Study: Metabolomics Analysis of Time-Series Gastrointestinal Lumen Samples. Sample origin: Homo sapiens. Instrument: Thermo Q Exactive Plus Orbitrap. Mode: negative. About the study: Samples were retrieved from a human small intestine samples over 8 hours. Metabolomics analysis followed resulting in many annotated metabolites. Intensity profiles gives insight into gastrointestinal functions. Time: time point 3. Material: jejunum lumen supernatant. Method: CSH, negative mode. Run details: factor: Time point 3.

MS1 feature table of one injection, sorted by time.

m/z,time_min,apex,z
141.048,11.15,2.2e5,-
160.972,11.15,1.2e5,-
495.005,11.15,1.2e5,-
215.081,11.16,1.5e5,-
300.911,11.16,1.1e5,-
141.010,11.17,1.9e5,-
176.982,11.18,2.0e5,-
384.970,11.18,2.0e5,-
269.087,11.18,1.9e5,-
394.287,11.18,1.7e5,-
116.927,11.18,1.6e5,-
215.081,11.18,1.4e5,-
146.023,11.18,7.8e4,-
137.026,11.19,1.8e5,-
255.153,11.19,7.6e4,-
294.077,11.19,7.3e4,-
135.034,11.20,2.5e5,-
212.052,11.20,2.4e5,-
141.009,11.20,2.4e5,-
418.912,11.20,1.3e5,-
404.950,11.20,8.6e4,-
142.022,11.20,8.5e4,-
396.970,11.20,7.6e4,-
212.047,11.20,2.0e5,-
213.136,11.20,1.7e5,-
370.243,11.22,1.6e5,-
482.332,11.22,1.3e5,-
158.970,11.22,8.2e4,-
330.962,11.22,1.3e5,-
445.220,11.23,1.8e5,-
933.724,11.23,1.5e5,-
320.970,11.23,1.3e5,-
444.983,11.23,1.3e5,-
409.243,11.23,1.2e5,-
212.109,11.24,1.1e5,-
215.081,11.24,1.0e5,-
212.099,11.25,1.9e5,-
227.201,11.25,1.5e5,-
337.235,11.25,1.3e5,-
201.024,11.25,1.9e5,-
310.901,11.26,1.5e5,-
212.048,11.27,2.1e5,-
212.102,11.27,1.9e5,-
245.067,11.27,1.4e5,-
218.963,11.28,1.2e5,-
213.133,11.28,1.6e5,-
469.264,11.29,2.8e5,-
891.677,11.29,1.3e5,-
350.962,11.29,8.0e4,-
508.984,11.31,1.9e5,-
166.992,11.31,1.3e5,-
456.016,11.31,7.1e4,-
387.061,11.31,1.8e5,-
470.031,11.31,7.5e4,-
233.923,11.31,7.4e4,-
256.956,11.31,7.2e4,-
345.050,11.31,7.1e4,-
418.966,11.32,1.4e5,-
158.970,11.33,7.2e4,-
141.009,11.33,2.4e5,-
198.974,11.33,9.9e4,-
320.970,11.33,8.2e4,-
212.926,11.34,3.0e5,-
211.227,11.34,2.9e5,-
141.048,11.34,1.9e5,-
176.982,11.34,1.8e5,-
306.955,11.34,7.7e4,-
262.926,11.35,7.9e4,-
444.983,11.35,7.6e4,-
466.973,11.36,7.3e4,-
141.046,11.37,3.1e5,-
232.978,11.37,1.5e5,-
384.970,11.40,2.3e5,-
468.969,11.40,1.7e5,-
215.081,11.40,1.3e5,-
336.909,11.40,7.7e4,-
483.326,11.40,1.6e5,-
297.152,11.40,1.4e5,-
705.551,11.40,1.4e5,-
363.256,11.41,1.6e5,-
819.638,11.42,3.5e5,-
507.373,11.42,3.1e5,-
933.724,11.42,3.1e5,-
379.268,11.42,3.0e5,-
482.332,11.42,1.6e5,-
1001.803,11.42,1.6e5,-
801.842,11.42,1.3e5,-
391.147,11.42,8.8e4,-
434.980,11.42,8.5e4,-
334.949,11.43,1.9e5,-
414.998,11.43,1.7e5,-
226.053,11.43,1.5e5,-
245.067,11.43,1.4e5,-
302.088,11.43,8.5e4,-
220.019,11.43,7.6e4,-
183.032,11.43,7.4e4,-
240.105,11.43,7.3e4,-
116.971,11.43,4.9e5,-
277.027,11.43,1.5e5,-
274.180,11.43,1.3e5,-
